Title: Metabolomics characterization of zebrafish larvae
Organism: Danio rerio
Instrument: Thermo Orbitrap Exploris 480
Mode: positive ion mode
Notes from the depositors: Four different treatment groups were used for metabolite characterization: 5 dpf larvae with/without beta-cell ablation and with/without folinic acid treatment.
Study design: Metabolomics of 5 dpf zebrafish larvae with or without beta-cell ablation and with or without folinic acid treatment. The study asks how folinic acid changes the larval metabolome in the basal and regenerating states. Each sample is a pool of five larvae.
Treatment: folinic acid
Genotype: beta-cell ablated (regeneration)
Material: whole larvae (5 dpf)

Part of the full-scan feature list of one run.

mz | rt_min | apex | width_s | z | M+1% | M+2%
134.117 | 8.50 | 8.9e4 | 13 | - | - | -
122.081 | 8.55 | 1.5e5 | 2 | - | - | -
246.156 | 8.56 | 2.9e5 | 7 | 1 | 10 | -
85.076 | 8.59 | 7.4e5 | 6 | - | - | -
104.992 | 8.59 | 1.8e5 | 25 | - | - | -
74.096 | 8.59 | 1.3e5 | 31 | - | - | -
118.086 | 8.60 | 4.0e5 | 7 | - | - | -
242.208 | 8.60 | 2.5e5 | 9 | - | - | -
142.948 | 8.60 | 9.0e4 | 44 | - | - | -
164.128 | 8.61 | 2.9e5 | 8 | 1 | 7 | -
248.161 | 8.62 | 2.0e5 | 7 | 1 | 12 | -
262.151 | 8.62 | 1.5e5 | 6 | 1 | 12 | -
85.076 | 8.64 | 7.2e5 | 9 | - | - | -
111.055 | 8.64 | 1.5e5 | 19 | - | - | -
104.071 | 8.64 | 1.2e5 | 12 | - | - | -
128.118 | 8.64 | 1.0e5 | 16 | - | - | -
232.140 | 8.65 | 1.4e5 | 7 | - | - | -
289.162 | 8.69 | 1.1e5 | 7 | - | - | -
218.150 | 8.69 | 8.5e4 | 7 | - | - | -
275.172 | 8.71 | 7.7e4 | 6 | - | - | -
161.114 | 8.72 | 1.7e5 | 10 | - | - | -
104.992 | 8.72 | 1.7e5 | 6 | - | - | -
138.135 | 8.72 | 1.6e5 | 10 | - | - | -
121.109 | 8.73 | 5.9e5 | 10 | - | - | -
234.145 | 8.73 | 9.2e4 | 7 | - | - | -
77.091 | 8.73 | 9.0e4 | 12 | - | - | -
137.125 | 8.76 | 2.0e5 | 10 | - | - | -
74.060 | 8.76 | 1.9e5 | 4 | - | - | -
244.166 | 8.76 | 1.4e5 | 18 | 1 | 17 | -
139.138 | 8.76 | 8.5e4 | 9 | - | - | -
117.102 | 8.81 | 4.2e5 | 11 | 1 | 5 | -
100.076 | 8.81 | 1.9e5 | 13 | 1 | 7 | -
85.076 | 8.83 | 7.1e5 | 6 | - | - | -
111.055 | 8.89 | 1.6e5 | 16 | - | - | -
160.108 | 8.89 | 9.2e4 | 8 | - | - | -
194.118 | 8.91 | 8.8e4 | 48 | - | - | -
85.076 | 8.92 | 7.5e5 | 10 | - | - | -
87.092 | 8.92 | 2.9e5 | 30 | 1 | 5 | -
103.087 | 8.92 | 2.6e5 | 28 | 1 | 5 | -
101.071 | 8.92 | 2.3e5 | 16 | - | - | -
200.197 | 8.92 | 1.8e5 | 28 | - | - | -
119.082 | 8.92 | 8.5e4 | 29 | - | - | -
118.086 | 8.93 | 4.6e5 | 22 | - | - | -
130.098 | 8.93 | 1.7e5 | 30 | - | - | -
106.086 | 8.93 | 8.7e4 | 8 | - | - | -
102.055 | 8.98 | 8.4e4 | 15 | - | - | -
218.150 | 9.00 | 1.6e5 | 5 | 1 | 9 | -
246.156 | 9.01 | 3.0e5 | 5 | 1 | 8 | -
158.922 | 9.01 | 9.3e4 | 6 | - | - | -
196.878 | 9.02 | 1.2e5 | 4 | - | - | -
192.123 | 9.02 | 1.1e5 | 11 | - | - | -
78.956 | 9.02 | 9.6e4 | 4 | - | - | -
160.901 | 9.03 | 5.7e5 | 4 | - | - | -
122.924 | 9.03 | 3.9e5 | 4 | - | - | -
202.969 | 9.03 | 1.0e5 | 6 | - | - | -
162.899 | 9.03 | 7.8e4 | 4 | - | - | -
156.042 | 9.04 | 4.7e5 | 4 | - | - | -
194.033 | 9.04 | 1.2e5 | 9 | - | - | -
300.946 | 9.04 | 1.1e5 | 4 | - | - | -
174.896 | 9.06 | 5.7e5 | 7 | - | - | -
274.910 | 9.06 | 2.1e5 | 4 | - | - | -
109.916 | 9.06 | 1.3e5 | 5 | - | - | -
250.808 | 9.06 | 8.8e4 | 6 | - | - | -
178.109 | 9.06 | 7.6e4 | 55 | - | - | -
72.068 | 9.07 | 7.8e4 | 24 | - | - | -
96.928 | 9.08 | 5.5e5 | 6 | - | - | -
120.966 | 9.08 | 2.8e5 | 8 | - | - | -
138.919 | 9.08 | 1.1e5 | 20 | - | - | -
180.966 | 9.11 | 7.2e5 | 21 | - | - | -
416.894 | 9.11 | 5.5e5 | 7 | - | - | -
862.715 | 9.11 | 5.3e5 | 7 | - | - | -
334.872 | 9.11 | 5.2e5 | 11 | - | - | -
794.750 | 9.11 | 3.6e5 | 9 | - | - | -
408.806 | 9.11 | 3.6e5 | 7 | - | - | -
358.814 | 9.11 | 3.4e5 | 9 | - | - | -
206.886 | 9.11 | 3.4e5 | 11 | - | - | -
400.881 | 9.11 | 3.1e5 | 5 | - | - | -
231.989 | 9.11 | 3.0e5 | 17 | - | - | -
321.881 | 9.11 | 3.0e5 | 7 | - | - | -
310.829 | 9.11 | 3.0e5 | 12 | - | - | -
376.920 | 9.11 | 2.9e5 | 9 | - | - | -
432.853 | 9.11 | 2.8e5 | 2 | - | - | -
192.907 | 9.11 | 2.8e5 | 14 | - | - | -
750.721 | 9.11 | 2.8e5 | 5 | - | - | -
584.815 | 9.11 | 2.8e5 | 10 | - | - | -
498.859 | 9.11 | 2.6e5 | 8 | - | - | -
337.894 | 9.11 | 2.6e5 | 7 | - | - | -
392.907 | 9.11 | 2.5e5 | 17 | - | - | -
688.775 | 9.11 | 2.4e5 | 9 | - | - | -
768.734 | 9.11 | 2.0e5 | 11 | - | - | -
848.699 | 9.11 | 2.0e5 | 9 | - | - | -
710.827 | 9.11 | 1.9e5 | 11 | - | - | -
238.920 | 9.11 | 1.9e5 | 9 | - | - | -
435.871 | 9.11 | 1.8e5 | 12 | - | - | -
506.783 | 9.11 | 1.7e5 | 10 | - | - | -
180.872 | 9.11 | 1.7e5 | 19 | - | - | -
586.814 | 9.11 | 1.6e5 | 9 | - | - | -
850.696 | 9.11 | 1.5e5 | 3 | - | - | -
336.871 | 9.11 | 1.4e5 | 13 | - | - | -
604.759 | 9.11 | 1.4e5 | 14 | - | - | -
329.966 | 9.11 | 1.4e5 | 10 | - | - | -
572.877 | 9.11 | 1.3e5 | 11 | - | - | -
182.964 | 9.11 | 1.2e5 | 17 | - | - | -
294.880 | 9.11 | 1.2e5 | 12 | - | - | -
865.714 | 9.11 | 1.2e5 | 4 | - | - | -
767.738 | 9.11 | 1.2e5 | 13 | - | - | -
274.852 | 9.11 | 1.1e5 | 8 | - | - | -
758.727 | 9.11 | 1.1e5 | 4 | - | - | -
410.804 | 9.11 | 9.9e4 | 13 | - | - | -
846.738 | 9.11 | 9.8e4 | 11 | - | - | -
650.786 | 9.11 | 9.6e4 | 15 | - | - | -
280.941 | 9.11 | 9.2e4 | 15 | - | - | -
716.747 | 9.11 | 9.0e4 | 5 | - | - | -
107.719 | 9.11 | 8.9e4 | 5 | - | - | -
836.245 | 9.11 | 8.3e4 | 3 | - | - | -
732.752 | 9.11 | 8.0e4 | 6 | - | - | -
235.913 | 9.11 | 7.8e4 | 3 | - | - | -
598.833 | 9.11 | 7.8e4 | 3 | - | - | -
123.920 | 9.12 | 7.0e5 | 5 | - | - | -
140.936 | 9.12 | 3.7e5 | 9 | - | - | -
234.937 | 9.12 | 3.3e5 | 12 | - | - | -
278.866 | 9.12 | 1.3e5 | 14 | - | - | -
208.884 | 9.12 | 8.6e4 | 4 | - | - | -
282.980 | 9.12 | 7.7e4 | 6 | - | - | -
743.786 | 9.14 | 1.4e5 | 9 | - | - | -
752.764 | 9.14 | 9.4e4 | 5 | - | - | -
702.737 | 9.14 | 9.4e4 | 14 | - | - | -
812.761 | 9.15 | 2.1e5 | 7 | - | - | -
792.776 | 9.15 | 1.4e5 | 9 | - | - | -
332.928 | 9.16 | 2.8e5 | 11 | - | - | -
744.773 | 9.16 | 2.2e5 | 10 | - | - | -
892.726 | 9.16 | 2.1e5 | 9 | 1 | 66 | 67
534.844 | 9.16 | 1.9e5 | 9 | - | - | -
528.901 | 9.16 | 1.5e5 | 9 | - | - | -
707.789 | 9.16 | 1.2e5 | 9 | - | - | -
785.767 | 9.16 | 1.1e5 | 5 | - | - | -
840.761 | 9.16 | 1.1e5 | 4 | - | - | -
801.752 | 9.16 | 1.0e5 | 8 | - | - | -
883.743 | 9.16 | 1.0e5 | 9 | - | - | -
709.786 | 9.16 | 1.0e5 | 5 | - | - | -
841.762 | 9.16 | 1.0e5 | 8 | - | - | -
861.730 | 9.16 | 9.8e4 | 5 | - | - | -
202.108 | 9.17 | 1.5e5 | 9 | - | - | -
163.098 | 9.17 | 1.1e5 | 14 | - | - | -
319.873 | 9.18 | 2.6e5 | 7 | - | - | -
745.768 | 9.18 | 2.3e5 | 11 | - | - | -
136.931 | 9.18 | 2.1e5 | 4 | - | - | -
570.781 | 9.18 | 2.1e5 | 12 | - | - | -
236.931 | 9.18 | 2.0e5 | 8 | - | - | -
746.767 | 9.18 | 1.8e5 | 10 | - | - | -
752.720 | 9.18 | 1.7e5 | 13 | - | - | -
611.808 | 9.18 | 1.7e5 | 8 | - | - | -
221.897 | 9.18 | 1.6e5 | 10 | - | - | -
436.866 | 9.18 | 1.5e5 | 7 | - | - | -
511.833 | 9.18 | 1.4e5 | 5 | - | - | -
388.861 | 9.18 | 1.4e5 | 14 | - | - | -
404.838 | 9.18 | 1.4e5 | 11 | - | - | -
690.771 | 9.18 | 1.3e5 | 10 | - | - | -
835.745 | 9.18 | 1.2e5 | 10 | - | - | -
670.853 | 9.18 | 9.2e4 | 10 | - | - | -
83.223 | 9.18 | 8.9e4 | 9 | - | - | -
751.723 | 9.18 | 8.8e4 | 9 | - | - | -
784.766 | 9.18 | 8.2e4 | 5 | - | - | -
598.795 | 9.19 | 6.9e5 | 7 | 1 | 21 | 53
826.777 | 9.19 | 6.8e5 | 7 | - | - | -
668.760 | 9.19 | 6.2e5 | 10 | 1 | 20 | 25
616.809 | 9.19 | 6.1e5 | 7 | 1 | 17 | -
322.874 | 9.19 | 5.9e5 | 7 | - | - | -
696.776 | 9.19 | 5.5e5 | 7 | 1 | 60 | 43
500.817 | 9.19 | 5.3e5 | 7 | - | - | -
486.838 | 9.19 | 4.8e5 | 5 | - | - | -
568.784 | 9.19 | 4.7e5 | 7 | - | - | -
518.830 | 9.19 | 4.6e5 | 7 | - | - | -
402.840 | 9.19 | 4.1e5 | 9 | - | - | -
472.805 | 9.19 | 4.1e5 | 9 | - | - | -
864.713 | 9.19 | 4.1e5 | 7 | - | - | -
306.861 | 9.19 | 4.0e5 | 5 | - | - | -
136.933 | 9.19 | 4.0e5 | 10 | - | - | -
708.828 | 9.19 | 4.0e5 | 7 | 1 | 18 | -
695.781 | 9.19 | 3.8e5 | 3 | - | - | -
315.879 | 9.19 | 3.7e5 | 9 | - | - | -
714.785 | 9.19 | 3.1e5 | 3 | - | - | -
502.815 | 9.19 | 2.8e5 | 9 | - | - | -
596.836 | 9.19 | 2.5e5 | 9 | - | - | -
609.810 | 9.19 | 2.5e5 | 9 | - | - | -
806.806 | 9.19 | 2.4e5 | 10 | - | - | -
796.748 | 9.19 | 2.4e5 | 9 | - | - | -
83.224 | 9.19 | 2.3e5 | 9 | - | - | -
138.935 | 9.19 | 2.1e5 | 9 | - | - | -
738.763 | 9.19 | 2.0e5 | 7 | 1 | 60 | -
139.942 | 9.19 | 1.9e5 | 14 | - | - | -
795.754 | 9.19 | 1.9e5 | 8 | - | - | -
842.751 | 9.19 | 1.9e5 | 7 | 1 | 78 | 55
338.888 | 9.19 | 1.8e5 | 7 | - | - | -
836.738 | 9.19 | 1.8e5 | 7 | - | - | -
80.534 | 9.19 | 1.8e5 | 10 | - | - | -
415.901 | 9.19 | 1.7e5 | 12 | - | - | -
737.764 | 9.19 | 1.7e5 | 11 | - | - | -
236.900 | 9.19 | 1.7e5 | 12 | - | - | -
654.743 | 9.19 | 1.7e5 | 7 | - | - | -
693.799 | 9.19 | 1.5e5 | 9 | - | - | -
793.761 | 9.19 | 1.5e5 | 9 | - | - | -
863.716 | 9.19 | 1.5e5 | 9 | - | - | -
786.755 | 9.19 | 1.4e5 | 9 | - | - | -
334.866 | 9.19 | 1.4e5 | 11 | - | - | -
742.787 | 9.19 | 1.4e5 | 4 | - | - | -
317.877 | 9.19 | 1.3e5 | 9 | - | - | -
866.710 | 9.19 | 1.3e5 | 9 | - | - | -
413.856 | 9.19 | 1.3e5 | 8 | - | - | -
816.771 | 9.19 | 1.2e5 | 8 | - | - | -
598.835 | 9.19 | 1.1e5 | 9 | - | - | -
80.756 | 9.19 | 1.1e5 | 5 | - | - | -
736.778 | 9.19 | 1.0e5 | 10 | - | - | -
696.286 | 9.19 | 1.0e5 | 7 | - | - | -
807.764 | 9.19 | 1.0e5 | 3 | - | - | -
418.836 | 9.19 | 1.0e5 | 10 | - | - | -
554.768 | 9.19 | 1.0e5 | 14 | - | - | -
376.826 | 9.19 | 1.0e5 | 11 | - | - | -
697.282 | 9.19 | 9.9e4 | 9 | - | - | -
474.802 | 9.19 | 9.8e4 | 12 | - | - | -
91.421 | 9.19 | 9.7e4 | 7 | - | - | -
471.809 | 9.19 | 9.4e4 | 12 | - | - | -
884.736 | 9.19 | 9.3e4 | 8 | - | - | -
664.790 | 9.19 | 8.9e4 | 9 | - | - | -
474.898 | 9.19 | 8.8e4 | 14 | - | - | -
805.766 | 9.19 | 8.8e4 | 7 | - | - | -
531.828 | 9.19 | 8.7e4 | 8 | - | - | -
837.241 | 9.19 | 7.8e4 | 7 | - | - | -
136.947 | 9.20 | 5.8e5 | 7 | - | - | -
136.935 | 9.20 | 5.6e5 | 9 | - | - | -
179.093 | 9.20 | 5.1e5 | 5 | - | - | -
121.923 | 9.20 | 3.3e5 | 5 | - | - | -
138.944 | 9.20 | 3.2e5 | 9 | - | - | -
224.898 | 9.20 | 1.9e5 | 9 | - | - | -
96.925 | 9.20 | 1.5e5 | 8 | - | - | -
686.789 | 9.20 | 1.1e5 | 7 | - | - | -
815.271 | 9.20 | 1.1e5 | 5 | - | - | -
687.790 | 9.20 | 9.8e4 | 11 | - | - | -
77.927 | 9.20 | 9.3e4 | 9 | - | - | -
81.988 | 9.20 | 7.9e4 | 5 | - | - | -
111.915 | 9.21 | 4.4e5 | 4 | - | - | -
305.871 | 9.21 | 4.0e5 | 5 | - | - | -
96.928 | 9.21 | 3.9e5 | 7 | - | - | -
79.990 | 9.21 | 3.2e5 | 9 | - | - | -
307.869 | 9.21 | 1.8e5 | 5 | - | - | -
136.950 | 9.21 | 1.7e5 | 9 | - | - | -
125.918 | 9.21 | 1.3e5 | 6 | - | - | -
488.836 | 9.23 | 2.3e5 | 10 | - | - | -
432.853 | 9.23 | 2.3e5 | 7 | - | - | -
647.792 | 9.23 | 1.4e5 | 10 | - | - | -
291.887 | 9.23 | 1.3e5 | 10 | - | - | -
373.833 | 9.23 | 1.1e5 | 10 | - | - | -
694.811 | 9.23 | 1.1e5 | 9 | - | - | -
446.762 | 9.23 | 1.0e5 | 16 | - | - | -
662.792 | 9.23 | 1.0e5 | 5 | - | - | -
646.793 | 9.23 | 1.0e5 | 11 | - | - | -
508.781 | 9.23 | 9.3e4 | 11 | - | - | -
500.856 | 9.23 | 8.9e4 | 11 | - | - | -
276.868 | 9.24 | 4.4e5 | 8 | - | - | -
100.063 | 9.24 | 3.6e5 | 7 | - | - | -
278.943 | 9.24 | 2.9e5 | 16 | - | - | -
420.852 | 9.24 | 2.7e5 | 10 | - | - | -
214.850 | 9.24 | 2.7e5 | 9 | - | - | -
652.745 | 9.24 | 2.7e5 | 14 | - | - | -
456.791 | 9.24 | 2.0e5 | 14 | - | - | -
689.773 | 9.24 | 2.0e5 | 10 | - | - | -
787.751 | 9.24 | 1.8e5 | 7 | - | - | -
781.740 | 9.24 | 1.6e5 | 7 | - | - | -
360.812 | 9.24 | 1.5e5 | 12 | - | - | -
516.811 | 9.24 | 1.1e5 | 11 | - | - | -
807.719 | 9.24 | 1.1e5 | 3 | - | - | -
282.980 | 9.24 | 1.1e5 | 2 | - | - | -
222.906 | 9.24 | 1.1e5 | 12 | - | - | -
348.785 | 9.24 | 1.1e5 | 13 | - | - | -
274.852 | 9.24 | 1.1e5 | 9 | - | - | -
808.717 | 9.24 | 1.0e5 | 5 | - | - | -
865.712 | 9.24 | 9.7e4 | 4 | - | - | -
472.823 | 9.24 | 8.8e4 | 5 | - | - | -
458.789 | 9.24 | 8.7e4 | 13 | - | - | -
715.747 | 9.24 | 7.8e4 | 4 | - | - | -
75.055 | 9.27 | 1.4e5 | 4 | - | - | -
234.897 | 9.27 | 1.3e5 | 3 | - | - | -
278.952 | 9.27 | 1.3e5 | 13 | - | - | -
334.875 | 9.28 | 3.3e5 | 10 | - | - | -
294.930 | 9.28 | 2.2e5 | 12 | - | - | -
131.904 | 9.28 | 1.4e5 | 17 | - | - | -
130.904 | 9.28 | 1.2e5 | 41 | - | - | -
100.063 | 9.32 | 3.0e5 | 8 | - | - | -
72.068 | 9.32 | 1.2e5 | 8 | - | - | -
176.894 | 9.33 | 9.1e4 | 22 | - | - | -
612.851 | 9.33 | 7.7e4 | 5 | - | - | -
119.925 | 9.34 | 5.8e5 | 3 | - | - | -
212.197 | 9.34 | 4.1e5 | 18 | - | - | -
250.153 | 9.34 | 3.6e5 | 13 | - | - | -
181.028 | 9.34 | 1.4e5 | 13 | - | - | -
330.819 | 9.34 | 1.1e5 | 20 | - | - | -
194.033 | 9.34 | 9.7e4 | 11 | - | - | -
120.966 | 9.35 | 3.2e5 | 7 | - | - | -
84.044 | 9.35 | 9.7e4 | 12 | - | - | -
302.905 | 9.37 | 6.4e5 | 6 | 1 | 5 | 22
179.093 | 9.37 | 4.7e5 | 8 | 1 | 8 | -
197.103 | 9.37 | 4.2e5 | 8 | - | - | -
274.910 | 9.37 | 3.7e5 | 6 | - | - | -
196.119 | 9.37 | 2.4e5 | 8 | 1 | 10 | -
356.855 | 9.37 | 2.2e5 | 4 | - | - | -
454.833 | 9.37 | 1.1e5 | 5 | - | - | -
276.908 | 9.37 | 8.4e4 | 5 | - | - | -
496.901 | 9.38 | 2.5e5 | 4 | - | - | -
438.859 | 9.38 | 9.8e4 | 3 | - | - | -
482.885 | 9.38 | 9.6e4 | 3 | - | - | -
594.878 | 9.38 | 9.3e4 | 5 | - | - | -
260.894 | 9.38 | 8.0e4 | 3 | - | - | -
144.927 | 9.40 | 5.7e5 | 2 | - | - | -
204.928 | 9.40 | 4.2e5 | 6 | - | - | -
340.882 | 9.40 | 2.3e5 | 4 | - | - | -
162.899 | 9.40 | 2.2e5 | 5 | - | - | -
196.878 | 9.40 | 2.0e5 | 4 | - | - | -
480.927 | 9.41 | 5.7e5 | 5 | 1 | 10 | 21
258.936 | 9.41 | 5.0e5 | 6 | - | - | -
78.956 | 9.41 | 3.9e5 | 7 | - | - | -
384.908 | 9.41 | 2.4e5 | 5 | - | - | -
578.904 | 9.41 | 1.8e5 | 6 | - | - | -
466.911 | 9.41 | 1.7e5 | 4 | - | - | -
422.885 | 9.41 | 1.7e5 | 3 | - | - | -
504.888 | 9.41 | 1.0e5 | 4 | - | - | -
260.934 | 9.41 | 7.8e4 | 3 | - | - | -
324.908 | 9.42 | 4.8e5 | 5 | 1 | 6 | -
368.934 | 9.42 | 4.4e5 | 5 | - | - | -
158.922 | 9.42 | 1.4e5 | 6 | - | - | -
164.992 | 9.42 | 1.3e5 | 7 | - | - | -
548.914 | 9.42 | 1.3e5 | 4 | - | - | -
586.891 | 9.42 | 1.2e5 | 3 | - | - | -
103.951 | 9.42 | 9.6e4 | 12 | - | - | -
310.892 | 9.42 | 8.9e4 | 5 | - | - | -
660.907 | 9.42 | 8.6e4 | 6 | - | - | -
282.897 | 9.42 | 8.0e4 | 3 | - | - | -
450.937 | 9.44 | 4.2e5 | 5 | - | - | -
532.940 | 9.44 | 3.4e5 | 4 | - | - | -
562.930 | 9.44 | 3.0e5 | 5 | - | - | -
406.911 | 9.44 | 3.0e5 | 5 | - | - | -
488.914 | 9.44 | 2.2e5 | 5 | - | - | -
570.917 | 9.44 | 2.2e5 | 4 | - | - | -
266.923 | 9.44 | 2.0e5 | 5 | - | - | -
644.933 | 9.44 | 1.9e5 | 5 | - | - | -
734.921 | 9.44 | 1.4e5 | 4 | - | - | -
726.936 | 9.44 | 1.2e5 | 5 | - | - | -
816.927 | 9.44 | 9.2e4 | 3 | - | - | -
328.998 | 9.44 | 8.6e4 | 5 | - | - | -
294.000 | 9.44 | 8.0e4 | 6 | - | - | -
668.894 | 9.44 | 7.8e4 | 3 | - | - | -
188.954 | 9.45 | 7.2e5 | 5 | - | - | -
164.930 | 9.45 | 7.1e5 | 5 | - | - | -
620.972 | 9.45 | 6.6e5 | 4 | - | - | -
761.017 | 9.45 | 6.4e5 | 4 | 1 | 19 | -
554.943 | 9.45 | 6.2e5 | 4 | 1 | 14 | -
628.959 | 9.45 | 6.1e5 | 3 | 1 | 15 | 14
472.940 | 9.45 | 6.1e5 | 3 | - | - | -
598.969 | 9.45 | 5.8e5 | 3 | 1 | 14 | -
664.999 | 9.45 | 5.4e5 | 4 | 1 | 16 | -
149.018 | 9.45 | 4.9e5 | 4 | - | - | -
636.946 | 9.45 | 4.5e5 | 3 | 1 | 11 | -
776.991 | 9.45 | 4.5e5 | 3 | 1 | 15 | -
215.079 | 9.45 | 4.0e5 | 10 | - | - | -
710.962 | 9.45 | 3.5e5 | 3 | - | - | -
843.020 | 9.45 | 3.5e5 | 4 | - | - | -
278.944 | 9.45 | 3.3e5 | 4 | - | - | -
156.042 | 9.45 | 3.3e5 | 10 | - | - | -
262.982 | 9.45 | 3.3e5 | 4 | - | - | -
747.001 | 9.45 | 3.1e5 | 4 | - | - | -
680.972 | 9.45 | 3.1e5 | 3 | - | - | -
180.904 | 9.45 | 3.0e5 | 5 | - | - | -
718.949 | 9.45 | 2.8e5 | 4 | - | - | -
231.022 | 9.45 | 2.8e5 | 4 | - | - | -
212.972 | 9.45 | 2.6e5 | 5 | - | - | -
313.025 | 9.45 | 2.6e5 | 4 | - | - | -
332.952 | 9.45 | 2.5e5 | 4 | - | - | -
442.950 | 9.45 | 2.5e5 | 10 | - | - | -
344.984 | 9.45 | 2.4e5 | 5 | - | - | -
652.920 | 9.45 | 2.3e5 | 3 | - | - | -
858.994 | 9.45 | 2.3e5 | 3 | - | - | -
360.947 | 9.45 | 2.2e5 | 5 | - | - | -
606.957 | 9.45 | 2.2e5 | 4 | - | - | -
575.977 | 9.45 | 2.1e5 | 3 | - | - | -
294.918 | 9.45 | 2.1e5 | 5 | - | - | -
262.907 | 9.45 | 2.1e5 | 4 | - | - | -
540.927 | 9.45 | 2.1e5 | 3 | - | - | -
256.941 | 9.45 | 2.1e5 | 5 | - | - | -
800.952 | 9.45 | 2.0e5 | 3 | - | - | -
792.964 | 9.45 | 2.0e5 | 3 | - | - | -
178.059 | 9.45 | 2.0e5 | 5 | - | - | -
762.975 | 9.45 | 2.0e5 | 3 | - | - | -
614.944 | 9.45 | 1.9e5 | 4 | - | - | -
486.976 | 9.45 | 1.9e5 | 4 | - | - | -
228.946 | 9.45 | 1.9e5 | 5 | - | - | -
328.936 | 9.45 | 1.8e5 | 5 | - | - | -
696.947 | 9.45 | 1.8e5 | 3 | - | - | -
458.924 | 9.45 | 1.8e5 | 3 | - | - | -
146.926 | 9.45 | 1.8e5 | 5 | - | - | -
180.978 | 9.45 | 1.6e5 | 5 | - | - | -
534.976 | 9.45 | 1.6e5 | 8 | - | - | -
